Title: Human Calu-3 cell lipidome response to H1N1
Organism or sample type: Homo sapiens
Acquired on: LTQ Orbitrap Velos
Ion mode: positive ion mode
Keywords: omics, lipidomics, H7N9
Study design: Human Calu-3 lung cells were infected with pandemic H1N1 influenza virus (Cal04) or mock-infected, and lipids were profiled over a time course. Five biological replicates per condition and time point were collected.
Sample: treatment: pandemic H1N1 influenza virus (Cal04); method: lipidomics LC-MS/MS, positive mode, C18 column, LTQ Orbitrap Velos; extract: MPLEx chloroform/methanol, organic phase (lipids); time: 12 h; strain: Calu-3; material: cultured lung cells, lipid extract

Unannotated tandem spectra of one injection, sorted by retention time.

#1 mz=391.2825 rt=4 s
# mz  Intensity
279.0881  100
148.9463  86
113.0461  29
261.0001  28
167.0538  19
71.0849  9
373.2388  2
374.3013  2
277.9237  1
279.9625  1

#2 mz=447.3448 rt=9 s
# mz  Intensity
289.0607  100
141.0732  57
431.0082  39
307.1763  38
430.0035  11
99.0859  8
428.9069  7
405.8326  5
402.8876  4
407.1121  4

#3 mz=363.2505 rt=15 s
# mz  Intensity
247.0775  100
99.0981  26
344.8848  21
148.9373  20
265.1180  19
345.8505  5
246.0660  4
321.9191  3
233.0986  2
251.1629  1

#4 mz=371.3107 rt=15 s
# mz  Intensity
111.0440  100
129.0546  79
101.0597  47
195.0355  32
285.0086  25
147.0652  14
116.9685  8
355.0660  8
268.2629  6
249.1404  4

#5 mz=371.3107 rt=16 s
# mz  Intensity
259.0931  100
355.0287  28
241.0887  27
128.9509  22
146.9699  21
353.1741  5
111.0348  3
354.1872  3
268.3028  3
329.1117  2

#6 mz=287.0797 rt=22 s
# mz  Intensity
177.0402  100
269.1117  18
270.2097  7
178.1419  4
223.0051  3
212.9058  3
255.1591  2
224.9951  2
175.0672  2
245.1817  2

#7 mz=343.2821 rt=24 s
# mz  Intensity
231.0803  100
324.9125  44
242.9727  42
118.9603  31
240.1491  21
326.2116  12
283.1067  8
101.0094  7
228.9280  6
284.9151  6

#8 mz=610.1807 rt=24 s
# mz  Intensity
285.0092  100
355.0694  92
221.0839  53
149.0448  44
299.0612  35
281.0507  35
400.9844  23
239.0949  21
266.9984  16
344.9756  16

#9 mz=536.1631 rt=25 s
# mz  Intensity
299.0613  100
281.0508  87
149.0447  63
415.0365  50
344.9763  22
359.0282  15
223.0638  13
221.0840  12
341.0169  12
167.0551  11

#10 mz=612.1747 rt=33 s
# mz  Intensity
357.0679  100
355.0699  66
221.0839  44
356.0705  44
285.0100  35
149.0445  32
299.0630  22
287.0050  22
402.9806  17
281.0501  16

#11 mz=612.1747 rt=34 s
# mz  Intensity
357.0254  100
355.0225  52
355.9852  44
595.1667  14
579.1824  12
594.1032  7
221.0916  6
373.1732  5
552.1132  4
223.0775  4

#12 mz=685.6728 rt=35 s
# mz  Intensity
430.0762  100
429.0160  75
431.1199  56
355.1225  23
356.0929  18
667.8334  15
341.0876  11
341.9478  11
343.0308  9
357.1642  7

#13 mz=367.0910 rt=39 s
# mz  Intensity
308.9957  100
340.0721  42
349.2647  12
175.1410  7
331.3582  5
233.1531  5
308.3013  3
339.2076  3
350.1687  3
307.2677  2

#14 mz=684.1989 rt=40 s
# mz  Intensity
359.0283  100
341.0179  72
355.0695  67
221.0842  48
149.0447  44
225.0426  39
429.0883  31
285.0093  23
239.0951  21
400.9837  16

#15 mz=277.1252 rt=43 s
# mz  Intensity
203.0137  100
259.0128  100
221.1350  35
219.1950  28
259.8397  28
235.9225  20
231.1093  18
242.2387  17
217.0043  15
233.1765  12

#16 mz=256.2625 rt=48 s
# mz  Intensity
238.1499  100
239.1938  54
197.0388  20
199.9066  17
215.9150  16
221.1227  12
214.9225  12
226.0621  9
220.1455  8
195.9299  8

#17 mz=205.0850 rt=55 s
# mz  Intensity
163.9686  100
187.0763  85
149.0679  72
163.0880  40
146.9184  36
169.0150  32
177.1285  27
131.1184  24
188.0077  23
111.1089  21

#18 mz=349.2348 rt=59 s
# mz  Intensity
247.1798  100
233.0283  82
331.2158  75
149.0881  33
85.0973  20
250.9879  19
289.0212  17
289.8513  15
287.1152  15
99.1212  14

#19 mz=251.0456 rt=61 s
# mz  Intensity
233.1176  100
175.0377  41
117.1313  40
215.2360  19
191.1841  17
193.1163  15
177.0139  8
173.0948  7
207.2111  6
205.1333  6

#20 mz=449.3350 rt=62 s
# mz  Intensity
431.0170  100
432.0613  80
432.9077  57
290.2359  33
440.3139  30
291.1887  26
309.0681  25
141.1362  24
388.9189  24
372.9739  22

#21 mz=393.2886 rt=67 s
# mz  Intensity
281.1589  100
280.1649  73
375.0572  65
148.9299  61
113.0795  49
149.9892  42
279.2221  23
375.9740  21
151.0139  18
352.6688  17

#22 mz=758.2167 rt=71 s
# mz  Intensity
280.9576  100
503.1437  97
429.0461  51
355.1233  16
740.5133  13
415.0887  13
714.2260  13
739.5386  13
340.9653  10
749.6318  6

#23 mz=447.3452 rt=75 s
# mz  Intensity
289.1678  100
140.9970  73
307.1137  38
431.0662  26
428.8855  14
85.0650  11
429.8798  9
148.9367  8
402.9915  6
386.8347  4

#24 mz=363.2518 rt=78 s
# mz  Intensity
247.0052  100
99.0739  31
344.8400  24
265.0972  21
148.9761  16
345.9243  8
318.9863  3
321.8901  3
303.1133  3
245.2365  3

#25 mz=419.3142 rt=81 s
# mz  Intensity
275.0835  100
127.0780  59
293.0762  44
401.9504  13
401.0238  10
85.1024  10
148.9695  10
358.7347  6
378.9058  5
375.1342  5

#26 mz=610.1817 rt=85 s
# mz  Intensity
355.0695  100
285.0092  89
221.0840  62
149.0446  52
299.0609  42
281.0512  35
400.9839  29
239.0945  24
266.9982  17
418.9938  15

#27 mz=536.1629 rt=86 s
# mz  Intensity
299.0614  100
281.0507  95
149.0447  66
415.0362  55
344.9763  21
359.0280  16
167.0554  14
221.0841  14
223.0632  13
341.0175  12

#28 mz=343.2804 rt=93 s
# mz  Intensity
231.1144  100
118.9645  36
325.0105  32
243.0941  22
240.2503  13
101.0517  9
326.0858  8
266.8347  8
301.8459  6
300.8609  5

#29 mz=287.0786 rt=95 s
# mz  Intensity
177.0553  100
269.2206  12
224.9352  3
270.1335  3
222.9248  3
227.1099  3
242.8969  2
255.1305  1
231.1219  1
111.0032  1

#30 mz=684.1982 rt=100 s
# mz  Intensity
359.0280  100
341.0171  67
355.0695  60
221.0841  43
429.0883  35
149.0447  32
225.0428  32
285.0101  23
299.0616  17
239.0946  15
